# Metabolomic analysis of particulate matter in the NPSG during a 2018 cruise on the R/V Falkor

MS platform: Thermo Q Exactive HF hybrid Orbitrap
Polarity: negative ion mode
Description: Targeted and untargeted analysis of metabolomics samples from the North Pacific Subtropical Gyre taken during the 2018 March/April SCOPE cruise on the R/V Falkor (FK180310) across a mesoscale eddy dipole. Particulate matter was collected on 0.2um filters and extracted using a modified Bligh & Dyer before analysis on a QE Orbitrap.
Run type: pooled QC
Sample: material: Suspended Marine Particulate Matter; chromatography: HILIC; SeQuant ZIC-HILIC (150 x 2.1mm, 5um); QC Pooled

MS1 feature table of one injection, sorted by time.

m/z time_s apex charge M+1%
127.050 1089 1.5e5 - -
108.056 1089 1.3e5 - -
179.057 1089 1.3e5 - -
191.057 1089 1.2e5 - -
99.044 1089 8.4e4 - -
208.949 1091 1.0e5 - -
96.976 1091 9.1e4 - -
100.003 1091 7.9e4 - -
76.003 1093 1.3e5 - -
61.027 1093 3.2e5 - -
107.037 1093 1.2e5 - -
94.004 1093 1.0e5 - -
61.004 1094 1.8e5 - -
98.966 1094 1.3e5 - -
60.870 1095 4.0e5 - -
112.039 1095 1.3e5 - -
348.870 1095 1.1e5 - -
101.034 1097 1.2e5 - -
214.080 1097 7.1e4 - -
61.009 1098 1.7e5 - -
199.170 1099 1.3e5 - -
61.009 1100 1.8e5 - -
60.974 1100 1.5e5 - -
155.999 1101 1.4e5 - -
137.940 1101 1.2e5 - -
129.055 1102 1.4e5 - -
61.036 1103 2.3e5 - -
60.974 1104 1.8e5 - -
157.015 1104 1.1e5 - -
61.017 1105 5.6e5 - -
96.976 1105 1.1e5 - -
165.077 1105 6.5e4 - -
61.003 1106 2.1e5 - -
213.073 1106 9.9e4 - -
227.305 1107 2.0e5 - -
178.061 1108 1.4e5 - -
174.067 1108 8.7e4 - -
60.870 1109 4.8e5 - -
123.901 1109 2.7e5 - -
61.009 1109 1.5e5 - -
137.940 1109 8.9e4 - -
101.023 1111 1.2e5 - -
61.017 1112 4.0e5 - -
108.056 1112 1.2e5 - -
173.083 1113 1.6e5 - -
184.062 1113 1.4e5 - -
76.987 1113 1.4e5 - -
84.019 1113 1.3e5 - -
105.935 1113 1.2e5 - -
156.056 1113 1.2e5 - -
117.019 1113 1.2e5 - -
104.024 1113 1.1e5 - -
115.075 1115 3.0e5 - -
123.019 1116 1.7e5 - -
60.977 1116 1.2e5 - -
199.170 1116 1.2e5 - -
174.940 1116 9.0e4 - -
61.027 1116 3.0e5 - -
135.055 1118 1.8e5 - -
174.067 1118 1.1e5 - -
191.057 1118 1.1e5 - -
165.077 1118 1.1e5 - -
178.062 1118 9.9e4 - -
134.960 1120 1.3e5 - -
272.925 1120 1.0e5 - -
60.870 1121 5.7e5 - -
157.015 1121 1.5e5 - -
203.093 1121 1.4e5 - -
179.057 1121 9.8e4 - -
348.870 1121 7.3e4 - -
150.030 1123 1.9e5 - -
76.003 1124 1.2e5 - -
119.060 1124 1.2e5 - -
162.030 1124 1.0e5 - -
158.046 1124 1.0e5 - -
225.089 1125 1.2e5 - -
199.170 1127 1.2e5 - -
101.034 1127 1.1e5 - -
150.958 1127 1.1e5 - -
129.091 1127 8.7e4 - -
60.974 1128 1.8e5 - -
157.051 1128 5.1e5 - -
147.067 1128 3.7e5 - -
119.024 1128 3.3e5 - -
137.035 1128 2.9e5 - -
161.082 1128 1.9e5 - -
140.045 1128 1.8e5 - -
213.089 1128 1.1e5 - -
135.067 1128 9.2e4 - -
82.040 1129 5.5e5 - -
110.035 1129 4.9e5 - -
108.019 1129 4.7e5 - -
93.008 1129 4.4e5 - -
124.051 1129 4.3e5 - -
175.062 1129 4.1e5 - -
152.046 1129 3.0e5 - -
191.057 1129 1.8e5 - -
120.019 1129 1.7e5 - -
160.062 1129 1.7e5 - -
84.019 1129 1.4e5 - -
115.014 1129 1.3e5 - -
174.078 1129 1.2e5 - -
149.054 1129 9.3e4 - -
346.872 1130 1.7e5 - -
98.966 1130 1.2e5 - -
60.978 1130 1.2e5 - -
87.019 1130 9.3e4 - -
158.007 1130 8.5e4 - -
84.027 1130 7.6e4 - -
220.944 1131 1.3e5 - -
89.023 1131 1.1e5 - -
213.073 1131 9.8e4 - -
198.956 1132 1.0e5 - -
135.970 1133 1.3e5 - -
256.947 1134 1.7e5 - -
155.999 1135 1.3e5 - -
166.054 1135 9.2e4 - -
133.984 1136 4.2e5 - -
160.051 1136 3.4e5 - -
60.974 1136 1.6e5 - -
185.082 1136 1.2e5 - -
346.872 1136 9.7e4 - -
119.060 1136 8.7e4 - -
219.088 1136 7.9e4 - -
99.044 1136 7.7e4 - -
150.958 1136 6.3e4 - -
60.870 1137 5.3e5 - -
173.082 1137 2.1e5 - -
156.056 1137 1.4e5 - -
126.030 1137 1.0e5 - -
63.999 1138 1.5e5 - -
121.040 1139 5.4e5 - -
186.078 1139 3.7e5 - -
164.046 1139 2.7e5 - -
96.008 1139 2.7e5 - -
84.008 1139 2.3e5 - -
94.029 1139 2.3e5 - -
100.039 1139 2.2e5 - -
110.043 1139 1.8e5 - -
133.059 1139 1.5e5 - -
98.035 1139 1.4e5 - -
105.935 1139 1.0e5 - -
161.082 1139 9.7e4 - -
116.927 1140 9.7e4 - -
137.940 1140 1.1e5 - -
60.967 1141 5.3e5 - -
156.942 1143 1.6e5 - -
220.945 1143 8.9e4 - -
96.056 1144 1.4e5 - -
185.082 1144 1.4e5 - -
191.093 1144 9.5e4 - -
311.897 1145 9.6e4 - -
98.966 1146 9.6e4 - -
199.170 1147 8.2e4 - -
129.055 1148 1.0e5 - -
87.019 1149 9.3e4 - -
215.093 1149 8.3e4 - -
166.054 1150 1.1e5 - -
60.870 1151 4.3e5 - -
61.998 1151 1.7e5 - -
184.062 1151 1.4e5 - -
183.067 1151 9.9e4 - -
165.077 1152 1.3e5 - -
169.051 1152 9.8e4 - -
137.940 1152 9.4e4 - -
134.981 1153 5.0e5 - -
97.040 1154 3.8e5 - -
112.039 1154 9.5e4 - -
346.872 1155 1.0e5 - -
155.999 1155 8.7e4 - -
227.304 1156 1.9e5 - -
135.970 1156 9.3e4 - -
67.029 1158 2.3e5 - -
138.030 1158 2.1e5 - -
94.004 1158 1.9e5 - -
84.019 1158 1.8e5 - -
95.979 1158 1.3e5 - -
96.911 1158 9.8e4 - -
72.992 1158 9.3e4 - -
94.963 1158 7.2e4 - -
143.107 1159 2.1e5 - -
61.009 1159 1.8e5 - -
249.970 1159 1.2e5 - -
105.935 1159 1.2e5 - -
152.046 1160 2.7e5 - -
198.078 1160 2.3e5 - -
205.072 1160 2.1e5 - -
61.009 1160 2.1e5 - -
60.974 1160 2.0e5 - -
96.056 1160 2.0e5 - -
175.062 1161 5.5e5 - -
147.067 1161 5.3e5 - -
149.046 1161 4.6e5 - -
162.066 1161 4.0e5 - -
187.062 1161 3.7e5 - -
119.024 1161 3.6e5 - -
99.019 1161 3.6e5 - -
116.024 1161 3.5e5 - -
173.046 1161 3.4e5 - -
161.046 1161 3.2e5 - -
